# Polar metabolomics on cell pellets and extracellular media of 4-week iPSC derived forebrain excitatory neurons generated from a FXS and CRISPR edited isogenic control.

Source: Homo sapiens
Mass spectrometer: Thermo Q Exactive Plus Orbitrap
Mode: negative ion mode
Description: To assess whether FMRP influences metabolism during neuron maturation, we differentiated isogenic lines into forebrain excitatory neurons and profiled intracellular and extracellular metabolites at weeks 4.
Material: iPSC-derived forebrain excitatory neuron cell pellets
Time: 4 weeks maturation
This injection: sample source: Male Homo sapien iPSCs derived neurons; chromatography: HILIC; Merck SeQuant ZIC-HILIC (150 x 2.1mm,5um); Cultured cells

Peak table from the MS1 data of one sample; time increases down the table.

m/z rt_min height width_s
316.869 9.37 3.7e5 18
610.801 9.37 1.7e5 27
118.950 9.37 1.6e5 33
120.056 9.37 1.5e5 7
157.051 9.37 1.4e5 6
140.976 9.37 1.3e5 19
132.945 9.37 1.1e5 16
513.823 9.37 9.9e4 22
474.813 9.37 9.7e4 14
232.902 9.37 7.1e4 11
439.086 9.37 5.8e4 26
475.990 9.37 5.5e4 12
132.056 9.40 3.6e5 7
91.029 9.40 2.6e5 9
103.002 9.40 2.1e5 27
308.058 9.40 1.0e5 27
514.826 9.40 9.4e4 17
652.757 9.40 8.0e4 21
554.780 9.40 6.6e4 17
235.170 9.40 5.7e4 4
394.846 9.40 5.6e4 9
634.746 9.40 7.2e4 13
488.878 9.42 2.2e5 23
416.851 9.42 1.5e5 17
163.024 9.42 1.5e5 13
185.081 9.42 7.4e4 7
139.006 9.42 6.6e4 7
298.859 9.42 1.4e5 23
586.855 9.42 1.3e5 16
104.034 9.44 4.6e5 37
75.007 9.44 4.4e5 76
194.956 9.44 3.3e5 10
96.978 9.44 2.0e5 6
436.828 9.44 1.6e5 31
158.081 9.44 1.3e5 6
300.909 9.44 6.8e4 13
486.799 9.44 5.6e4 6
333.060 9.47 4.4e5 16
194.937 9.47 3.2e5 14
181.071 9.47 2.2e5 14
294.928 9.47 1.3e5 12
187.097 9.47 1.0e5 49
398.956 9.47 1.0e5 14
496.933 9.47 7.0e4 13
111.055 9.47 6.4e4 6
98.034 9.47 6.3e4 9
202.932 9.47 6.0e4 10
274.181 9.47 5.7e4 7
684.832 9.47 5.5e4 16
398.886 9.47 2.9e5 19
141.018 9.49 4.3e5 16
96.975 9.49 4.2e5 10
99.007 9.49 3.9e5 17
179.063 9.49 3.3e5 11
133.008 9.49 2.1e5 9
133.018 9.49 1.8e5 11
152.926 9.49 9.4e4 7
194.857 9.49 6.7e4 11
135.017 9.52 3.5e5 13
107.035 9.52 1.9e5 6
189.003 9.52 1.8e5 17
136.949 9.52 1.6e5 29
275.022 9.52 1.5e5 7
72.992 9.52 1.4e5 13
274.141 9.52 1.3e5 14
182.996 9.52 8.3e4 7
397.890 9.52 7.7e4 20
230.991 9.52 6.2e4 9
159.029 9.54 2.3e5 14
176.929 9.54 1.8e5 6
143.034 9.54 1.7e5 16
205.052 9.54 1.2e5 10
326.188 9.54 1.1e5 22
357.000 9.54 1.0e5 16
102.018 9.54 9.1e4 48
285.019 9.54 8.7e4 9
330.880 9.54 7.1e4 27
334.063 9.54 7.0e4 16
199.001 9.54 6.6e4 13
359.120 9.54 6.0e4 7
145.051 9.56 4.4e5 6
412.883 9.56 3.2e5 27
118.040 9.56 2.7e5 6
148.051 9.56 2.6e5 4
317.058 9.56 2.4e5 11
177.040 9.56 2.0e5 17
171.066 9.56 1.8e5 6
150.066 9.56 1.5e5 6
299.015 9.56 1.0e5 11
137.034 9.56 1.0e5 21
534.805 9.56 7.7e4 31
321.064 9.56 7.0e4 9
240.072 9.56 6.6e4 7
71.012 9.59 2.4e5 7
423.162 9.59 1.9e5 20
238.977 9.59 1.5e5 10
179.040 9.59 1.3e5 13
319.037 9.59 6.4e4 13
237.091 9.59 6.3e4 6
311.169 9.61 4.2e5 30
325.185 9.61 4.0e5 28
265.148 9.61 2.3e5 29
119.034 9.61 2.1e5 49
412.870 9.61 1.9e5 29
74.992 9.61 9.2e4 13
395.130 9.61 8.8e4 18
276.980 9.61 7.1e4 9
437.177 9.61 7.0e4 23
135.970 9.61 6.9e4 93
510.861 9.61 6.4e4 24
432.857 9.61 5.7e4 6
91.029 9.63 1.8e5 6
409.146 9.63 1.5e5 23
339.200 9.63 1.5e5 28
387.118 9.63 1.4e5 17
165.018 9.63 1.2e5 20
144.066 9.63 1.2e5 68
168.990 9.63 1.1e5 10
133.020 9.63 9.8e4 6
185.027 9.63 8.6e4 6
183.974 9.63 7.7e4 13
445.054 9.66 4.6e5 14
96.971 9.66 2.8e5 10
140.034 9.66 6.9e4 42
241.059 9.66 6.4e4 16
297.153 9.68 1.9e5 27
135.011 9.68 6.0e4 37
289.033 9.71 3.7e5 11
139.006 9.71 7.9e4 22
114.018 9.71 7.8e4 27
387.010 9.71 6.7e4 14
80.964 9.73 3.7e5 59
170.996 9.73 2.2e5 110
560.141 9.73 2.1e5 14
149.008 9.73 1.6e5 16
164.115 9.73 9.8e4 409
312.978 9.73 7.9e4 16
145.086 9.73 6.1e4 64
206.163 9.73 6.0e4 14
159.102 9.73 5.5e4 87
178.050 9.75 6.4e4 20
131.070 9.75 6.1e4 96
136.990 9.75 6.1e4 36
319.044 9.75 6.1e4 13
391.967 9.78 2.0e5 13
96.008 9.78 1.5e5 9
137.103 9.78 6.2e4 46
293.990 9.78 2.1e5 16
507.993 9.78 1.7e5 19
263.475 9.80 3.7e5 14
145.051 9.80 2.3e5 12
130.040 9.80 1.6e5 6
136.051 9.80 1.4e5 14
96.976 9.80 1.4e5 9
133.051 9.80 1.3e5 13
134.035 9.80 1.3e5 14
567.053 9.80 1.0e5 14
147.067 9.80 8.3e4 12
107.024 9.80 8.0e4 13
186.078 9.80 7.5e4 12
162.066 9.80 6.9e4 13
625.935 9.80 6.7e4 29
146.071 9.80 6.0e4 12
108.019 9.80 5.9e4 7
426.023 9.83 3.4e5 22
182.996 9.83 6.2e4 19
545.969 9.85 1.2e5 16
625.948 9.85 8.9e4 23
263.976 9.85 8.6e4 16
723.913 9.85 6.2e4 19
289.116 9.90 8.4e4 13
189.051 9.95 1.6e5 16
364.083 9.95 1.6e5 13
196.894 9.95 1.1e5 59
96.976 9.95 1.1e5 6
74.992 9.95 9.6e4 19
127.075 9.95 5.6e4 84
317.099 9.95 1.5e5 13
241.012 9.97 2.2e5 13
176.071 9.97 6.9e4 98
179.019 9.97 5.7e4 13
100.003 9.97 5.6e4 35
96.008 10.00 3.9e5 10
91.021 10.00 2.8e5 10
338.989 10.00 5.5e4 13
83.024 10.02 4.6e5 26
102.055 10.02 2.8e5 20
114.018 10.02 6.5e4 9
152.046 10.02 6.3e4 9
177.077 10.02 5.5e4 7
545.103 10.02 1.5e5 13
98.023 10.04 4.1e5 68
156.066 10.04 1.0e5 48
403.009 10.05 7.7e4 4
357.000 10.07 1.1e5 14
434.865 10.07 7.6e4 42
96.972 10.07 7.2e4 19
142.050 10.09 3.6e5 171
74.992 10.09 8.6e4 7
425.081 10.12 3.8e5 16
563.114 10.12 1.6e5 13
601.245 10.12 1.4e5 25
303.118 10.12 6.3e4 4
429.088 10.12 1.7e5 13
232.979 10.14 8.9e4 12
182.045 10.14 7.2e4 16
286.070 10.14 6.6e4 17
629.276 10.14 3.5e5 25
244.046 10.14 6.4e4 14
461.028 10.16 4.2e5 19
102.055 10.16 3.1e5 13
96.976 10.16 1.2e5 7
643.292 10.16 1.2e5 25
155.045 10.16 1.1e5 29
426.085 10.16 8.0e4 13
108.037 10.16 7.3e4 10
443.098 10.16 6.0e4 16
540.994 10.16 6.0e4 19
325.066 10.17 3.2e5 13
615.260 10.17 3.0e5 27
629.157 10.17 8.8e4 9
131.035 10.19 4.4e5 4
136.050 10.19 2.8e5 6
209.030 10.19 2.5e5 35
162.066 10.19 1.9e5 6
521.021 10.19 1.6e5 15
200.056 10.19 1.5e5 14
569.239 10.19 1.3e5 25
149.046 10.19 1.3e5 4
198.078 10.19 1.3e5 7
119.024 10.19 1.2e5 6
152.045 10.19 1.2e5 4
241.083 10.19 1.1e5 16
173.046 10.19 1.1e5 6
108.019 10.19 1.0e5 6
108.056 10.19 9.3e4 6
133.040 10.19 9.3e4 7
75.771 10.19 9.2e4 19
123.019 10.19 8.5e4 6
164.046 10.19 8.3e4 4
93.008 10.19 7.9e4 6
543.003 10.19 6.8e4 14
138.030 10.19 6.1e4 7
259.094 10.19 5.7e4 7
118.997 10.19 5.5e4 22
443.017 10.19 4.4e5 17
660.954 10.19 5.6e4 12
618.998 10.19 5.5e4 15
423.043 10.21 3.2e5 16
130.032 10.21 3.2e5 16
226.035 10.21 1.3e5 16
439.103 10.21 8.3e4 20
156.029 10.21 7.5e4 27
415.067 10.21 6.9e4 21
303.055 10.21 6.5e4 13
303.122 10.21 6.4e4 13
462.030 10.21 6.3e4 18
479.038 10.21 5.6e4 13
303.098 10.22 1.8e5 6
303.107 10.22 6.3e4 16
454.840 10.28 6.7e4 17
131.035 10.31 2.3e5 6
96.976 10.33 1.1e5 6
356.862 10.33 8.5e4 23
336.888 10.36 1.4e5 22
387.035 10.36 2.2e5 8
387.046 10.36 6.3e4 10
271.058 10.38 4.2e5 10
103.998 10.38 7.6e4 148
80.964 10.40 3.5e5 6
321.131 10.40 1.9e5 14
314.881 10.40 1.2e5 19
189.003 10.40 1.0e5 16
238.911 10.40 5.5e4 21
225.985 10.41 2.6e5 13
195.008 10.43 7.4e4 12
252.924 10.45 9.4e4 19
187.024 10.45 8.6e4 16
338.067 10.46 3.2e5 12
165.040 10.48 2.2e5 25
643.118 10.48 7.4e4 13
234.914 10.48 8.8e4 19
74.023 10.50 4.7e5 19
136.051 10.50 3.1e5 16
99.044 10.50 7.3e4 56
332.969 10.51 9.8e4 15
236.023 10.53 3.2e5 12
228.921 10.53 7.7e4 13
88.987 10.55 4.5e5 17
210.972 10.55 6.5e4 17
288.950 10.55 8.8e4 15
133.051 10.57 4.1e5 10
136.051 10.57 4.0e5 6
159.067 10.57 3.6e5 10
108.019 10.57 2.6e5 7
149.046 10.57 2.0e5 12
116.024 10.57 1.4e5 10
190.073 10.57 1.3e5 10
214.073 10.57 1.3e5 20
201.078 10.57 1.3e5 13
188.057 10.57 1.2e5 7
191.057 10.57 1.1e5 7
183.067 10.57 1.1e5 12
158.046 10.57 1.1e5 12
228.089 10.57 1.0e5 6
213.089 10.57 1.0e5 10
156.056 10.57 1.0e5 13
150.030 10.57 9.2e4 15
158.035 10.57 8.9e4 9
162.078 10.57 8.7e4 6
176.046 10.57 8.5e4 7
199.062 10.57 8.3e4 9
108.038 10.57 8.3e4 12
169.051 10.57 8.1e4 9
161.082 10.57 8.1e4 15
191.093 10.57 8.0e4 7
243.100 10.57 8.0e4 3
155.035 10.57 8.0e4 7
146.054 10.57 7.9e4 7
159.030 10.57 7.7e4 12
203.093 10.57 7.6e4 17
174.078 10.57 7.5e4 9
226.073 10.57 7.4e4 5
211.073 10.57 7.3e4 9
255.100 10.57 7.3e4 6
199.073 10.57 7.1e4 16
200.057 10.57 7.0e4 12
205.073 10.57 7.0e4 19
165.077 10.57 6.8e4 16
135.019 10.57 6.7e4 9
172.051 10.57 6.7e4 19
237.089 10.57 6.5e4 6
242.105 10.57 6.1e4 6
232.084 10.57 6.0e4 3
203.057 10.57 6.0e4 20
149.035 10.57 5.9e4 13
115.029 10.57 5.8e4 13
588.076 10.60 9.6e4 15
246.062 10.62 1.2e5 14
275.089 10.62 1.0e5 12
333.029 10.67 8.6e4 15
655.111 10.67 6.0e4 26
304.061 10.70 9.4e4 13
272.089 10.70 7.9e4 13
633.128 10.70 4.4e5 19
667.066 10.70 4.2e5 13
261.073 10.70 4.0e5 15
610.114 10.70 1.3e5 10
670.063 10.70 5.6e4 17
229.046 10.72 3.5e5 15
80.964 10.72 3.3e5 7
306.067 10.72 1.9e5 12
731.102 10.72 1.0e5 22
404.044 10.72 8.2e4 19
709.115 10.74 2.8e5 16
669.061 10.74 2.1e5 15
191.009 10.74 1.1e5 13
137.046 10.74 6.5e4 22
248.061 10.77 6.7e4 16
345.025 10.77 6.7e4 10
98.955 10.79 2.0e5 25
174.937 10.79 1.8e5 26
194.927 10.79 9.6e4 9
216.910 10.79 9.6e4 10
194.936 10.82 2.5e5 36
118.941 10.82 7.4e4 17
482.962 10.84 4.0e5 16
216.919 10.84 1.3e5 13
296.983 10.84 7.3e4 10
191.010 10.86 1.8e5 13
109.076 10.86 5.7e4 32
74.992 10.89 1.1e5 48
107.037 10.89 6.8e4 6
504.931 10.89 6.0e4 18
293.998 10.89 1.1e5 30
112.011 10.91 2.0e5 25
372.971 10.94 1.8e5 35
231.000 10.94 5.6e4 12
294.994 10.96 4.2e5 38
371.975 10.99 6.1e4 22
356.862 10.99 5.7e4 54
94.040 11.01 7.6e4 7
118.004 11.01 7.3e4 13
191.001 11.01 7.1e4 10
172.070 11.01 6.7e4 10
191.032 11.01 6.7e4 9
74.992 11.03 1.2e5 9
232.084 11.06 1.0e5 3
170.046 11.06 9.0e4 10
107.037 11.06 8.4e4 6
271.095 11.06 6.2e4 4
231.089 11.06 6.0e4 4
334.880 11.06 5.9e4 36
282.111 11.06 5.8e4 9
109.076 11.06 5.5e4 7
227.068 11.06 5.5e4 4
157.013 11.08 1.8e5 12
191.010 11.08 1.7e5 10
604.071 11.08 7.6e4 14
314.906 11.11 1.6e5 43
